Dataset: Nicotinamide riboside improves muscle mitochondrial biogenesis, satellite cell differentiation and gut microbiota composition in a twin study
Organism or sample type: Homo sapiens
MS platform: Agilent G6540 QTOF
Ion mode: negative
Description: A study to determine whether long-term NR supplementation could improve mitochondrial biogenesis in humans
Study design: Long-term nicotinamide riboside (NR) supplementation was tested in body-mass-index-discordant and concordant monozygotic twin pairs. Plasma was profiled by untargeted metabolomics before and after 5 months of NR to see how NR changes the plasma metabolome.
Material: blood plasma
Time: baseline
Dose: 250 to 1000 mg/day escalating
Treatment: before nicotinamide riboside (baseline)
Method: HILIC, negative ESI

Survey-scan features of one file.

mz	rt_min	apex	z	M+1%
280.986	11.91	1.2e3	-	-
743.005	11.91	1.2e3	-	-
661.001	11.91	1.1e3	-	-
382.999	11.91	1.1e3	-	-
747.004	11.91	1.1e3	-	-
286.986	11.91	9.8e2	-	-
905.009	11.91	9.8e2	-	-
754.998	11.91	9.1e2	-	-
707.005	11.91	8.9e2	-	-
911.005	11.91	8.4e2	-	-
870.999	11.91	8.3e2	-	-
640.999	11.92	1.2e3	-	-
629.005	11.92	1.2e3	-	-
348.995	11.92	1.2e3	-	-
492.995	11.92	1.2e3	-	-
751.007	11.92	1.2e3	-	-
821.003	11.92	1.1e3	-	-
689.001	11.92	1.0e3	-	-
320.999	11.92	1.0e3	-	-
941.016	11.92	8.7e2	-	-
558.996	11.93	1.3e3	-	-
621.003	11.93	1.2e3	-	-
574.997	11.93	1.2e3	-	-
669.000	11.93	1.2e3	-	-
288.994	11.93	1.1e3	-	-
826.999	11.93	1.1e3	-	-
292.989	11.93	1.1e3	-	-
917.004	11.93	1.0e3	-	-
381.000	11.93	1.0e3	-	-
807.005	11.93	9.7e2	-	-
949.006	11.93	9.4e2	-	-
274.995	11.94	1.3e3	-	-
618.995	11.94	1.1e3	-	-
306.995	11.94	1.1e3	-	-
252.988	11.94	9.2e2	-	-
879.000	11.94	9.1e2	-	-
460.994	11.95	1.2e3	-	-
651.001	11.95	1.2e3	-	-
785.004	11.95	1.1e3	-	-
803.003	11.95	1.1e3	-	-
753.008	11.95	1.0e3	-	-
472.997	11.97	1.3e3	-	-
667.002	11.97	1.2e3	-	-
506.997	11.97	1.2e3	-	-
659.005	11.97	1.2e3	-	-
360.991	11.97	1.1e3	-	-
752.998	11.97	9.3e2	-	-
302.993	11.97	8.4e2	-	-
1033.006	11.97	8.3e2	-	-
543.003	11.98	1.2e3	-	-
845.001	11.98	1.0e3	-	-
786.996	11.98	9.6e2	-	-
382.994	11.98	9.5e2	-	-
892.997	11.98	9.0e2	-	-
527.000	11.99	1.2e3	-	-
590.997	11.99	1.1e3	-	-
533.001	11.99	1.1e3	-	-
274.988	11.99	1.0e3	-	-
871.009	11.99	8.4e2	-	-
430.999	12.00	1.3e3	-	-
725.002	12.00	1.1e3	-	-
883.010	12.00	1.1e3	-	-
476.999	12.00	9.5e2	-	-
697.003	12.01	1.2e3	-	-
763.005	12.01	1.1e3	-	-
955.010	12.01	8.3e2	-	-
412.995	12.02	1.2e3	-	-
622.990	12.02	1.1e3	-	-
584.992	12.02	1.1e3	-	-
609.004	12.02	1.0e3	-	-
859.001	12.02	8.8e2	-	-
414.998	12.03	1.2e3	-	-
272.997	12.03	1.2e3	-	-
701.002	12.03	1.2e3	-	-
362.997	12.03	1.1e3	-	-
342.995	12.03	1.0e3	-	-
907.008	12.03	8.8e2	-	-
291.002	12.03	8.6e2	-	-
461.000	12.04	1.2e3	-	-
558.994	12.04	1.1e3	-	-
476.993	12.04	1.1e3	-	-
604.997	12.04	9.9e2	-	-
290.991	12.04	9.9e2	-	-
959.008	12.04	9.8e2	-	-
913.007	12.04	9.5e2	-	-
888.998	12.04	8.8e2	-	-
909.006	12.04	8.6e2	-	-
945.007	12.04	8.2e2	-	-
410.997	12.05	1.2e3	-	-
628.998	12.05	1.2e3	-	-
893.020	12.05	8.7e2	-	-
645.002	12.06	1.2e3	-	-
671.001	12.06	1.2e3	1	43
691.000	12.06	1.2e3	-	-
298.995	12.06	1.1e3	-	-
685.002	12.06	1.1e3	-	-
801.015	12.06	1.1e3	-	-
366.994	12.06	9.9e2	-	-
240.992	12.06	9.5e2	-	-
903.009	12.06	9.1e2	-	-
